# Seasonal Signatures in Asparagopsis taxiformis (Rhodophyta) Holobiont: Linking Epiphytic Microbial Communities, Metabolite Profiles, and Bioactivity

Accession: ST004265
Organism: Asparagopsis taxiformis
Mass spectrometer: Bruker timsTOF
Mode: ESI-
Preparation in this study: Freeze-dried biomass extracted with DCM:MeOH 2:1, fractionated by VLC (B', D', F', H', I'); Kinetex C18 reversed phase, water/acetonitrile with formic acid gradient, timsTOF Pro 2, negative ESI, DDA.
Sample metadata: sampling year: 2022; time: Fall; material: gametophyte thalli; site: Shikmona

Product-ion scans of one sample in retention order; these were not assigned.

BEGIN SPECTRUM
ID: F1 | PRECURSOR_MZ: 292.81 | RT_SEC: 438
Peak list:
221.16 = 100
END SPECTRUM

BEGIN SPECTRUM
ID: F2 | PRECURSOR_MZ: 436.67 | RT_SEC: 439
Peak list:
126.91 = 100
158.85 = 50
278.34 = 60
288.94 = 46
END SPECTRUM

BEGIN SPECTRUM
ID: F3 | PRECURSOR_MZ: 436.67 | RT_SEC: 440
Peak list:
126.90 = 91
155.10 = 53
278.83 = 62
436.67 = 100
END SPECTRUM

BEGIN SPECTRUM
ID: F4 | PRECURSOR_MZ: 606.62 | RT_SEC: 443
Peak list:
126.91 = 100
410.81 = 3
END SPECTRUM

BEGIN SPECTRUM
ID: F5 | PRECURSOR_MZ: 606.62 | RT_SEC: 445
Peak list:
116.93 = 5
126.91 = 100
END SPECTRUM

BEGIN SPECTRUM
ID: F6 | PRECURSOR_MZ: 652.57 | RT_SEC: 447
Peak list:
126.91 = 100
160.84 = 9
170.84 = 8
214.84 = 9
216.83 = 7
240.75 = 10
456.89 = 8
END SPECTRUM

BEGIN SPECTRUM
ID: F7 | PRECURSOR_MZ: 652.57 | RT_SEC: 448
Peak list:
126.91 = 100
130.93 = 9
160.84 = 12
170.85 = 11
214.84 = 12
216.84 = 10
238.75 = 15
240.75 = 13
290.86 = 10
END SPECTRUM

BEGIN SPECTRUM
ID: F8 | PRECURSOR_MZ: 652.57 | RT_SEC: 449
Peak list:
126.91 = 100
162.84 = 13
196.80 = 9
214.84 = 12
216.83 = 10
238.76 = 21
240.75 = 16
304.83 = 11
354.80 = 13
END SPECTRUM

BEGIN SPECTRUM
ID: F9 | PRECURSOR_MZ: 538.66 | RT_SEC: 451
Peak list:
126.90 = 100
END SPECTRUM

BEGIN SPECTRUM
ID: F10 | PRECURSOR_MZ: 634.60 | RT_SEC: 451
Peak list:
126.91 = 100
412.75 = 11
414.75 = 24
494.67 = 27
495.68 = 15
496.67 = 36
END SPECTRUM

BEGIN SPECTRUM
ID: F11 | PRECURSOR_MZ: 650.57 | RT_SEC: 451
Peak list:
126.91 = 100
158.84 = 17
160.84 = 13
238.76 = 12
250.75 = 11
399.05 = 11
END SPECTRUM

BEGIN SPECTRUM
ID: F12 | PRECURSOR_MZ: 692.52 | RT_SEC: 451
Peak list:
126.91 = 100
158.84 = 15
190.88 = 11
238.75 = 13
238.76 = 14
276.80 = 14
438.75 = 10
END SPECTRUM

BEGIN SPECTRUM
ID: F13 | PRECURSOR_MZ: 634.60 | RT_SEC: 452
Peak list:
126.91 = 100
412.75 = 28
414.74 = 12
492.68 = 9
494.68 = 19
496.67 = 26
END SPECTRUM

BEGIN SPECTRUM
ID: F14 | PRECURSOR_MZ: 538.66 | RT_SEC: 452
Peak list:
126.90 = 100
191.74 = 24
END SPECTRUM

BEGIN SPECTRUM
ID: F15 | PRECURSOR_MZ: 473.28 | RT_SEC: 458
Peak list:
126.91 = 64
473.25 = 32
473.28 = 100
END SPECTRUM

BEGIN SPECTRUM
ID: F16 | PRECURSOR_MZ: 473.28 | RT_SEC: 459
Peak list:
126.91 = 18
347.84 = 17
473.28 = 100
END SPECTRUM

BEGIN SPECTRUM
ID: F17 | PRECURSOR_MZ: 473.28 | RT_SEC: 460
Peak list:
126.91 = 30
346.84 = 22
473.28 = 100
END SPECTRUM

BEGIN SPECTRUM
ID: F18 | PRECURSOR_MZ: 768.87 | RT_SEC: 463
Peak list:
126.91 = 100
288.78 = 7
END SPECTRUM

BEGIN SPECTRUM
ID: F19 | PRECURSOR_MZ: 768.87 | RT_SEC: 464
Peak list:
126.91 = 100
END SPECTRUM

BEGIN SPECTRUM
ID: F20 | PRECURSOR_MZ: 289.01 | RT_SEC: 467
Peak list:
126.91 = 100
289.01 = 23
END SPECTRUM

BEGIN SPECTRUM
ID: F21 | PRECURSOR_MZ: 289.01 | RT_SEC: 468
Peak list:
126.91 = 100
289.01 = 17
END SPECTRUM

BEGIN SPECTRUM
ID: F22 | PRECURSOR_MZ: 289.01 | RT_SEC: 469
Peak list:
126.91 = 100
271.17 = 9
289.01 = 13
END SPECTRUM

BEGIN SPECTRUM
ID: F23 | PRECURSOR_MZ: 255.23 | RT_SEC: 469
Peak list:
255.23 = 100
END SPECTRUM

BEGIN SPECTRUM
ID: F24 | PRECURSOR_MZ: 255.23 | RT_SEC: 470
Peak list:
238.84 = 14
255.23 = 100
END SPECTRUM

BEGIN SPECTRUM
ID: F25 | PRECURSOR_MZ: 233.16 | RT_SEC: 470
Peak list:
233.15 = 100
END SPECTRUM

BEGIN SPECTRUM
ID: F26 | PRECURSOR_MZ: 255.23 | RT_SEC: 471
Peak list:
255.23 = 100
END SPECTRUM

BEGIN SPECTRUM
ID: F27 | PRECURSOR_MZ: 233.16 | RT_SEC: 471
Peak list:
233.16 = 100
END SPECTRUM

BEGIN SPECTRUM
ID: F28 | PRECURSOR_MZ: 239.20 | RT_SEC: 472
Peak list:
221.07 = 93
239.20 = 100
END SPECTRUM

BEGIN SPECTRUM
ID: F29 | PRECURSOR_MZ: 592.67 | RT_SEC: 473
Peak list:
126.91 = 100
182.69 = 16
END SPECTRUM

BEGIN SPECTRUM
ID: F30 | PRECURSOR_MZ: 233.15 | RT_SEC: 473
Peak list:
233.15 = 100
END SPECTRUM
